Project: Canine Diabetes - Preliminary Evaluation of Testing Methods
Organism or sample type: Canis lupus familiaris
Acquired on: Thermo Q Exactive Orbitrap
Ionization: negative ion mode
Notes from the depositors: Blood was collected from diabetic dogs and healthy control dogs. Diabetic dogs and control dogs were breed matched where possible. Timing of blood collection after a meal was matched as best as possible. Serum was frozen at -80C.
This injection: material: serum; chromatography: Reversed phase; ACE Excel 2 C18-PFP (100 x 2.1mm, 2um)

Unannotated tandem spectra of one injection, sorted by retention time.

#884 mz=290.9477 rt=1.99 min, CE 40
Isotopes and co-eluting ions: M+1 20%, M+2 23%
50-100% | 128.9681
4-15% | 74.9932 200.9529 117.0160 135.1572 213.9516

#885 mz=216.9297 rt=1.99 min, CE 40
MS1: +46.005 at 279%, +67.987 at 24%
50-100% | 144.9458 96.9599
15-50% | 90.9711
4-15% | 88.9878 170.8842 182.0676 180.9717 206.8658 111.0214 206.0865 50.0655

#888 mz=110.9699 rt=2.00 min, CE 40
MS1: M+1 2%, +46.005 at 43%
50-100% | 79.9571
15-50% | 95.3993 57.5196 56.8340 53.7314

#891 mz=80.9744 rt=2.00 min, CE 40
50-100% | 51.0170

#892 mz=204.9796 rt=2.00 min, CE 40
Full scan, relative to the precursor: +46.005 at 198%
50-100% | 88.9878
15-50% | 60.9925 132.9951
4-15% | 61.0096 114.9845 133.0744 184.0761 73.0286

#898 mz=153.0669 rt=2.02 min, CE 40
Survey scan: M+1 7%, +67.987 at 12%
50-100% | 108.9888 64.9984
15-50% | 125.0470 98.9842 78.9586 79.9569
4-15% | 153.0672 80.9650 79.0434 84.9504 93.0394

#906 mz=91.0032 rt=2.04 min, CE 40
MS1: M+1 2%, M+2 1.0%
50-100% | 62.9968 60.9925
15-50% | 61.9960 72.9928

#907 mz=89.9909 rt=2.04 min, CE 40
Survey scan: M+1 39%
50-100% | 60.9924
4-15% | 89.9912 61.9958

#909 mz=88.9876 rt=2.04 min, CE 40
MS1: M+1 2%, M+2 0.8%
50-100% | 60.9924 88.9876

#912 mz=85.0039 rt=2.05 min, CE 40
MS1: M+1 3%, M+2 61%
50-100% | 85.0039
4-15% | 57.9929
0-4% | 52.0680

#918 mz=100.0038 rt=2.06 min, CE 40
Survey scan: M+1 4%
50-100% | 72.9925
4-15% | 100.0037

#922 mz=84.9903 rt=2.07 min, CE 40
50-100% | 57.9928
4-15% | 69.9568

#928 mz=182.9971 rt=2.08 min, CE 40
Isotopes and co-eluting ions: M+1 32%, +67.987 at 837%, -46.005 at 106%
50-100% | 96.9599
4-15% | 94.9168 103.0402 126.0571

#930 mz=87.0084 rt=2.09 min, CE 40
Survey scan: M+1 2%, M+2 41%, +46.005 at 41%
50-100% | 87.0083

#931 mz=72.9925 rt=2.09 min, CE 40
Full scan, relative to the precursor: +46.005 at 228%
50-100% | 72.9926
0-4% | 54.3515

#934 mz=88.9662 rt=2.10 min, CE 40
50-100% | 60.9924

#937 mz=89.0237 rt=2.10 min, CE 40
50-100% | 60.9924
4-15% | 89.0242

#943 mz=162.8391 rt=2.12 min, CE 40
50-100% | 162.8388
4-15% | 118.9928 59.0132 72.9926
0-4% | 145.8918 68.9546 73.0295

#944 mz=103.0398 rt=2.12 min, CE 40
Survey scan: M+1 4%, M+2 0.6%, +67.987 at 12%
50-100% | 59.0132
4-15% | 103.0399

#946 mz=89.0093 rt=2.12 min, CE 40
50-100% | 60.9924

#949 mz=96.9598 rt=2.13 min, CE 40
50-100% | 96.9599
15-50% | 78.9585
4-15% | 79.9570

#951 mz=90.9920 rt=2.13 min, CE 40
50-100% | 62.9968 90.9921 60.9925
15-50% | 61.9960

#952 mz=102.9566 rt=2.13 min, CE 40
50-100% | 59.0132

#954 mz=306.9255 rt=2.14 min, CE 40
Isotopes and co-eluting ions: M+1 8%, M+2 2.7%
50-100% | 144.9456
15-50% | 90.9711
4-15% | 216.9306

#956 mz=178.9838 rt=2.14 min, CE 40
50-100% | 88.9877
15-50% | 60.9925 59.0132
4-15% | 139.0073 134.9680 134.9883 96.9601 90.9979 71.0135 90.9780

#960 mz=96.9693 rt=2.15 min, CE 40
50-100% | 78.9585
4-15% | 79.9570

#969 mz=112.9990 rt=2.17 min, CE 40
50-100% | 68.9952

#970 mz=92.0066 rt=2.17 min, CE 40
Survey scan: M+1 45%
50-100% | 65.0139 62.9967
15-50% | 72.9928 60.9924
4-15% | 77.9490 66.9809

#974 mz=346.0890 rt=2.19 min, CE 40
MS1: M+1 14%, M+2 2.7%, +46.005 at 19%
50-100% | 88.9876
15-50% | 60.9925

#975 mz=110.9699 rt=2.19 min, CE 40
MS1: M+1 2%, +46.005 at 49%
50-100% | 79.9569
15-50% | 110.9701 57.0313

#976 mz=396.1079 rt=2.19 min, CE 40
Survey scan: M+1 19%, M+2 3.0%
50-100% | 139.0074 96.9600

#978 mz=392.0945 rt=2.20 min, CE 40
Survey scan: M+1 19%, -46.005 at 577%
50-100% | 88.9877
4-15% | 59.0132 60.9926 302.0996 245.7536 314.0363 201.2305 209.8528 195.2373

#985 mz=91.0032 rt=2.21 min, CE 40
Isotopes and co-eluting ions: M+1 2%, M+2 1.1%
50-100% | 62.9967 60.9926
15-50% | 72.9926

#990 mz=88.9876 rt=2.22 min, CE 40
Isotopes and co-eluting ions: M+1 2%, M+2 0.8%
50-100% | 60.9924 88.9876

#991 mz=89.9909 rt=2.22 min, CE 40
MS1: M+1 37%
50-100% | 60.9924
4-15% | 89.9912 61.9958

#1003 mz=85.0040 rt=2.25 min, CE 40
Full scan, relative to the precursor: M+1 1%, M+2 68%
50-100% | 85.0039
4-15% | 57.9928
0-4% | 65.8824

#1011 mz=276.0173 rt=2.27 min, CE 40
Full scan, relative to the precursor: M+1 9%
50-100% | 186.0227
15-50% | 102.9483
4-15% | 92.0869 207.1146 130.0876 261.2006 97.1285 126.8419

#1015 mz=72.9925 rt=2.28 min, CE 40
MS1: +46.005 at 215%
50-100% | 72.9925
0-4% | 52.4600

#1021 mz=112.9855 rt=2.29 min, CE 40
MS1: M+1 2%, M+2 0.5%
50-100% | 68.9952
0-4% | 112.9856

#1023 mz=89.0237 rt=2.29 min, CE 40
50-100% | 60.9924

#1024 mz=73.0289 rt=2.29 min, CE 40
50-100% | 73.0289
0-4% | 55.0182 69.5159 51.1709 54.5372

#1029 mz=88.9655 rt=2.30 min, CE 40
50-100% | 60.9924

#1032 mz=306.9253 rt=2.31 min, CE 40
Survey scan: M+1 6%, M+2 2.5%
50-100% | 144.9456
15-50% | 90.9711
4-15% | 216.9307

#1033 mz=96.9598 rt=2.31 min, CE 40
50-100% | 96.9599 78.9585
4-15% | 79.9568

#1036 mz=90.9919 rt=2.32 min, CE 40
50-100% | 62.9967 90.9921 60.9924 61.9959
15-50% | 72.9928

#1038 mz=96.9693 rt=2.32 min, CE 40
50-100% | 78.9585
4-15% | 79.9568

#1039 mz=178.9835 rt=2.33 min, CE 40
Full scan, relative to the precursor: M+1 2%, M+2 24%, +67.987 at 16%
50-100% | 88.9876
15-50% | 60.9924 59.0132
4-15% | 134.9678 71.0135
0-4% | 96.9888 134.9877

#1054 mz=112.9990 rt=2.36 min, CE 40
50-100% | 68.9952

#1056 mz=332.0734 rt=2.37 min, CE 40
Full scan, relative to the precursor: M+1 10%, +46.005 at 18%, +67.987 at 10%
50-100% | 88.9878
15-50% | 60.9926
4-15% | 314.3035
0-4% | 242.2462 285.9222 232.9607 237.8665 157.9853 71.9510 107.9758

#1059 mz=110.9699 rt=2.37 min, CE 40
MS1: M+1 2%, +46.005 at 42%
50-100% | 110.9701 94.6321
15-50% | 59.4355 91.9799 93.4646 84.5805 65.2167 54.8437 106.4116

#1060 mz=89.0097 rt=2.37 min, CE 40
50-100% | 60.9924

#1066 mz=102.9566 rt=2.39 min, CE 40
50-100% | 57.0338 73.0289
4-15% | 59.0132
0-4% | 101.0240

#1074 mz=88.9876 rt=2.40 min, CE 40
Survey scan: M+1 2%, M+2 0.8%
50-100% | 60.9924 88.9876

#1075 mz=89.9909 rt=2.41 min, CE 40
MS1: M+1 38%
50-100% | 60.9924
4-15% | 89.9911 61.9958

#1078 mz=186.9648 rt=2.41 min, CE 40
50-100% | 88.9878
15-50% | 60.9925
4-15% | 96.9603 142.9279 151.0256
0-4% | 91.0948

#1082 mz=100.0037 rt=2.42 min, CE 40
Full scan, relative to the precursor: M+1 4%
50-100% | 72.9926
4-15% | 100.0037

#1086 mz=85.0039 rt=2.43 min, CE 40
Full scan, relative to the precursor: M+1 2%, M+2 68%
50-100% | 85.0039
4-15% | 57.9927

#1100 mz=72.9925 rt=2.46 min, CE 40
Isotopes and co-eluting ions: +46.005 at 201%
50-100% | 72.9925
0-4% | 51.8030 56.4623 53.5721 60.6606 59.9490

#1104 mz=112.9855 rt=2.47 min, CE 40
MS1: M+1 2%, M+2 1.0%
50-100% | 68.9952
4-15% | 112.9857

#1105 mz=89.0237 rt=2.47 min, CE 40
50-100% | 60.9924

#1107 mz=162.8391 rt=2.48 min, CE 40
50-100% | 162.8390
15-50% | 118.9931
4-15% | 72.9928 59.0130
0-4% | 67.9498

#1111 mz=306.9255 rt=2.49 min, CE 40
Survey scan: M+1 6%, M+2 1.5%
50-100% | 144.9456
15-50% | 90.9711 216.9307

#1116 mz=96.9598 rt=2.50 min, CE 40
50-100% | 96.9599 78.9585
4-15% | 79.9570
